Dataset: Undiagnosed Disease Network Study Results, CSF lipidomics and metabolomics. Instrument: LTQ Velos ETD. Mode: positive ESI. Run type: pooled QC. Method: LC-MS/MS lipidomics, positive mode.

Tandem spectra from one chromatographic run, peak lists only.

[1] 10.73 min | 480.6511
m/z (Th),Height [%]
480.6516,100
134.1342,27
180.1762,10
162.1435,8
163.1498,6
133.1280,2
167.9944,1
462.6504,1
179.1702,1
135.1408,1
161.1374,1

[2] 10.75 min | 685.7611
m/z (Th),Height [%]
685.7613,100
366.2695,83
367.2729,5
354.2694,2
357.4413,2

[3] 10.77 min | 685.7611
m/z (Th),Height [%]
366.3020,100
367.3661,15
667.6277,11
668.5798,8
653.9257,5
627.6631,4
625.4724,4

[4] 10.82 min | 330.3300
m/z (Th),Height [%]
313.3116,100
312.3448,53
311.3740,5
270.2702,4
207.1243,4
186.0692,3
272.1620,2
295.1972,2

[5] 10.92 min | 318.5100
m/z (Th),Height [%]
95.1306,100

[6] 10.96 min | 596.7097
m/z (Th),Height [%]
538.7426,100
579.3882,27
578.4131,18
537.5323,15
536.3622,10
561.3073,10
311.1800,5
465.4507,5
509.3989,5
278.8120,4
520.4339,4
365.2279,4
552.4222,4
467.2772,4
351.2437,4
511.1783,4
519.1782,4
436.4656,4
541.3604,3
560.2899,3
277.8561,3
508.4613,3
469.2801,3
551.2573,3
409.3401,3
580.4053,3
522.4583,3
395.1638,3

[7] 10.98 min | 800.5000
m/z (Th),Height [%]
482.2994,100
744.6338,100
481.2308,76
740.6495,75
715.6573,54
742.7219,52
714.9854,38
723.8205,28
770.4152,26
782.9393,25
724.4924,23
764.5540,22
516.3658,22
791.9474,21
782.2447,19
783.6856,19
670.5434,19
524.3645,18
712.7815,18
716.5747,17
581.4843,17
747.6818,17
756.3811,17
650.9338,15
768.5868,15
663.7356,13
752.5578,13
719.5413,12

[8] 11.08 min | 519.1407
m/z (Th),Height [%]
179.1070,100
107.0495,78
234.0505,77
281.0536,57
149.0451,35
195.1017,35
299.0630,35
255.1215,34
504.1717,30
445.2396,30
284.1387,28
464.9950,24
219.9497,23
508.0902,22
160.9486,22
230.2699,22
220.1031,21
508.6096,21
168.1703,19
96.1261,19

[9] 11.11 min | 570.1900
m/z (Th),Height [%]
521.1392,100
553.3974,46
373.0724,20
552.4488,19
371.1468,16
510.3511,8
535.2800,6
551.4612,6
520.0593,5
511.4041,4
509.3033,4
372.1725,4
512.2939,3
341.4137,3
485.3107,3
251.0175,2

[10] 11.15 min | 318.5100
m/z (Th),Height [%]
95.1050,100
300.9970,17
108.1321,15
170.1602,13
283.1920,12
185.1990,11
206.1268,8
169.1846,8
106.1469,8
286.1241,7
142.1486,7
157.1938,6
89.0498,6
247.0006,5

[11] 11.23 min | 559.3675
m/z (Th),Height [%]
222.1224,100
503.2145,38
181.0837,36
195.0985,29
189.8458,26
421.7234,26
429.2477,25
172.8880,21
441.7456,21
129.0977,18
310.7116,18
197.0804,18
385.1829,18
237.1085,17
219.9951,17
348.9449,17
147.8140,15

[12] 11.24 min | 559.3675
m/z (Th),Height [%]
541.3765,100
542.4360,41
499.3464,36
503.2789,25
501.3604,14
523.4478,14
473.7262,10
429.2640,10
540.6313,10
297.2234,9
500.4569,9
485.2656,7
255.2272,7
427.2944,6
524.3778,6
331.1177,6
471.2793,6
353.2362,6
474.7730,6
397.1724,6
487.4531,6
423.0483,5
513.2945,5
497.2251,5
369.2681,5
371.3058,5
520.9038,5
484.4085,5

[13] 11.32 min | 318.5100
m/z (Th),Height [%]
301.1974,100
300.3001,63
99.0429,34
190.9569,31
157.0627,27
236.2361,18
142.1730,17
296.8994,16
290.2880,14
139.0777,14
105.0947,13
155.1248,11

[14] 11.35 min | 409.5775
m/z (Th),Height [%]
109.1220,100
376.7423,47
378.1924,6
108.0985,6
391.0060,4
110.0576,2

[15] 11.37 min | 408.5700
m/z (Th),Height [%]
109.1024,100
108.0962,53
107.0933,3
348.2590,3

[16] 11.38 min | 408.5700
m/z (Th),Height [%]
109.1303,100
108.1065,53
390.4604,22
391.3450,4
349.2276,3

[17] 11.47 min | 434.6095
m/z (Th),Height [%]
134.1343,100
133.1281,3
116.1013,2

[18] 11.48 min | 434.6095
m/z (Th),Height [%]
134.1011,100
417.2638,18
135.1580,4
392.4827,3
375.2101,2
399.2218,2
322.8926,2

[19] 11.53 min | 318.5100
m/z (Th),Height [%]
301.2385,100
157.1734,76
300.2170,44

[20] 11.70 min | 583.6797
m/z (Th),Height [%]
525.5745,100
565.4735,80
523.2990,71
547.2314,51
566.5544,29
551.6091,28
453.2447,25
509.3940,20
524.5161,18
455.3548,16
548.3694,16
539.3721,16
495.2411,16
493.3947,16
553.6559,15
393.3466,14
219.2047,14
501.1852,14
527.2979,14
564.4420,13
499.0534,12
537.2856,12
485.2365,12
339.2856,11
337.2911,11
283.1765,10
456.2033,10
397.1172,9

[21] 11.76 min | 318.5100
m/z (Th),Height [%]
301.1511,100
111.1405,62
300.0612,45
157.0878,37
99.0968,28
286.2964,25
169.0695,23
97.1311,19
115.1113,16
283.2128,15
222.1140,13
233.2958,9
270.2977,8
208.1815,8
263.2621,7
203.1264,6
243.0664,6
125.1181,6
259.0549,5
255.1993,5
145.0748,5
199.1084,5
274.1811,4

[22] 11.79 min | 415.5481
m/z (Th),Height [%]
115.0659,100

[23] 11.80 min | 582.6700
m/z (Th),Height [%]
565.3927,100
523.2328,58
564.3205,56
524.3481,40
522.2311,29
497.1368,25
525.4761,22
547.2094,20
495.2370,17
551.2908,14
295.1836,14
453.2960,13
539.1233,13
506.5524,11
576.3198,11
367.1443,11
498.0042,11
351.1250,11
538.3288,10
550.5340,10
509.3532,10
465.2949,9
283.2403,9
527.3257,8
574.2845,8
439.4227,8
518.9093,8
337.2278,8

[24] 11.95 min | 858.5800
m/z (Th),Height [%]
781.6537,100
721.6018,87
840.3172,86
773.6912,77
800.4344,49
790.1180,42
296.3203,40
314.2786,38
757.4362,35
802.5025,35
841.6973,32
795.2096,31
799.4780,30
814.0142,26
784.5949,22
843.2028,22
780.6558,22
742.5421,20
661.6525,20
545.4440,19
718.8405,19
727.3140,18
798.6028,17
697.2686,17
401.3705,17
797.9125,17
667.1030,17
592.4213,16

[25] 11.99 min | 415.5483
m/z (Th),Height [%]
115.0536,100

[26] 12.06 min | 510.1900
m/z (Th),Height [%]
237.0805,100
239.0772,81
238.0811,32
313.0975,3

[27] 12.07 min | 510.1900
m/z (Th),Height [%]
461.1677,100
239.0643,11
237.0756,11
238.1233,5
460.2762,5

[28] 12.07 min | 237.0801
m/z (Th),Height [%]
219.1252,100
179.1053,25
177.1544,18
104.1334,15
201.1672,10
191.1999,9
193.1287,8
209.2104,8
195.2163,8
109.1058,7
123.1317,7
220.1469,7
159.1922,5
205.0512,4
163.1853,4
180.2008,4
105.0453,3
151.1443,3
137.0545,3
181.0728,2

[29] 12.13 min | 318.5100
m/z (Th),Height [%]
301.0883,100
157.0566,46
99.0900,22
97.1255,17
169.1591,16
143.1777,10
276.1232,9
299.6706,7
243.2935,6
115.1363,6
124.1527,6
141.1764,6
283.2992,6
109.1181,5
259.1444,5
258.0838,5
155.0459,5
301.9882,4
203.0877,4
267.2028,4
174.0538,4
260.1894,3
275.0047,3
236.8525,3
187.1845,3
165.1642,3
250.0280,3
286.2604,3

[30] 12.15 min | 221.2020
m/z (Th),Height [%]
203.1753,100
179.1948,21
161.2024,16
204.0616,12
165.1258,9
193.2272,8
111.0896,8
177.1337,8
185.1317,7
125.0396,5
162.0542,4
109.0506,4
151.1970,4
121.0747,4
159.1956,3
173.0796,3
149.0671,3
164.1925,3
